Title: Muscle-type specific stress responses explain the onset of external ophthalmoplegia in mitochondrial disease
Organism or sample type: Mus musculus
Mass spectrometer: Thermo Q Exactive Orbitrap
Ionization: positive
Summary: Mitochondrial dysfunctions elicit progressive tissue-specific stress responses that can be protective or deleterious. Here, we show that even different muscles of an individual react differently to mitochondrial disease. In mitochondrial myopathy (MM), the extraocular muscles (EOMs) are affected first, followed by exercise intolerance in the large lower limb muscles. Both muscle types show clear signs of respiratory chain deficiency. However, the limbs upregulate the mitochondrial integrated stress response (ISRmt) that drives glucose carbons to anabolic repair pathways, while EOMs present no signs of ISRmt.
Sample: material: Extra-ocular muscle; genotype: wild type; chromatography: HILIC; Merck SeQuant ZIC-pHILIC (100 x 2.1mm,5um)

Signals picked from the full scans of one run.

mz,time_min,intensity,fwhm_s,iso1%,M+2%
189.073,5.97,4.5e5,16,-,-
172.206,5.97,2.7e5,22,-,-
372.186,5.97,2.4e5,14,-,-
91.054,5.97,1.7e5,5,-,-
269.124,5.97,1.2e5,12,-,-
229.062,5.97,1.2e5,24,-,-
184.118,5.99,1.3e6,16,-,-
242.113,5.99,1.1e6,15,12,-
229.166,5.99,6.5e5,19,-,-
201.052,5.99,4.8e5,17,-,-
72.081,5.99,4.0e5,12,-,-
149.081,5.99,2.1e5,14,-,-
472.175,5.99,1.5e5,14,-,-
187.096,5.99,1.3e5,24,-,-
229.119,5.99,1.1e5,16,-,-
366.131,6.01,3.0e5,9,-,-
175.108,6.01,2.3e5,15,-,-
476.229,6.01,1.5e5,12,-,-
339.141,6.01,1.2e5,15,-,-
188.164,6.01,1.2e5,12,-,-
216.123,6.01,1.1e5,8,-,-
57.288,6.01,1.1e5,29,-,-
75.044,6.01,9.3e4,22,-,-
166.076,6.03,5.0e5,14,-,-
252.125,6.03,4.1e5,13,-,-
232.129,6.03,3.5e5,12,-,-
333.174,6.03,2.4e5,14,-,-
310.131,6.03,1.5e5,8,-,-
82.065,6.03,1.4e5,22,-,-
174.112,6.03,1.3e5,14,-,-
251.128,6.03,1.3e5,13,-,-
166.078,6.05,1.4e6,8,-,-
131.049,6.05,1.2e6,13,11,-
523.225,6.05,1.1e6,12,31,-
262.116,6.05,8.9e5,12,31,-
331.165,6.05,4.4e5,12,-,-
166.144,6.05,2.8e5,14,-,-
166.031,6.05,2.8e5,7,-,-
136.076,6.05,2.2e5,9,-,-
400.177,6.05,2.1e5,12,-,-
237.087,6.05,2.0e5,13,-,-
186.093,6.05,1.6e5,12,-,-
229.064,6.05,1.4e5,16,-,-
207.113,6.07,7.9e5,12,-,-
410.217,6.07,4.1e5,8,-,-
280.144,6.07,3.9e5,30,-,-
303.071,6.07,2.4e5,7,-,-
384.176,6.07,1.8e5,7,-,-
166.314,6.07,1.4e5,13,-,-
104.062,6.07,1.2e5,12,-,-
148.076,6.07,1.0e5,14,-,-
319.194,6.07,9.9e4,17,-,-
101.060,6.09,1.6e6,9,-,-
281.140,6.09,1.6e6,34,-,-
103.054,6.09,1.5e6,10,7,-
130.086,6.09,1.2e6,20,15,-
149.060,6.09,1.1e6,14,10,-
332.170,6.09,1.1e6,15,-,-
118.065,6.09,9.8e5,12,-,-
239.103,6.09,5.9e5,12,-,-
144.081,6.09,5.9e5,12,11,-
250.051,6.09,5.2e5,23,-,-
93.070,6.09,4.0e5,10,-,-
91.054,6.09,3.7e5,8,-,-
77.038,6.09,3.1e5,13,-,-
107.049,6.09,3.0e5,13,-,-
203.103,6.09,1.6e5,17,-,-
236.141,6.09,1.5e5,17,-,-
524.182,6.09,1.5e5,10,-,-
426.248,6.09,1.4e5,8,-,-
142.065,6.09,1.3e5,6,-,-
298.097,6.09,1.1e5,30,-,-
162.112,6.09,9.5e4,37,-,-
167.083,6.11,1.4e6,12,-,-
445.222,6.11,9.7e5,16,-,-
190.086,6.11,7.8e5,15,13,-
215.139,6.11,5.9e5,12,-,-
222.054,6.11,4.7e5,10,-,-
404.218,6.11,3.7e5,15,-,-
297.170,6.11,2.5e5,36,-,-
405.221,6.11,1.7e5,10,-,-
59.073,6.11,1.4e5,8,-,-
245.138,6.11,1.3e5,14,-,-
165.859,6.11,1.1e5,15,-,-
205.028,6.11,1.0e5,7,-,-
313.127,6.11,9.8e4,13,-,-
253.118,6.11,9.6e4,8,-,-
166.079,6.13,1.6e6,13,-,-
131.045,6.13,1.2e6,12,-,-
328.150,6.13,1.1e6,10,16,-
302.160,6.13,6.1e5,16,20,-
164.037,6.13,4.2e5,14,-,-
227.139,6.13,4.0e5,34,-,-
226.082,6.13,3.8e5,19,-,-
377.174,6.13,1.9e5,20,-,-
597.156,6.13,1.5e5,6,-,-
297.153,6.13,1.2e5,14,-,-
170.117,6.13,1.1e5,20,-,-
274.165,6.13,9.4e4,29,-,-
276.180,6.15,1.4e6,24,15,-
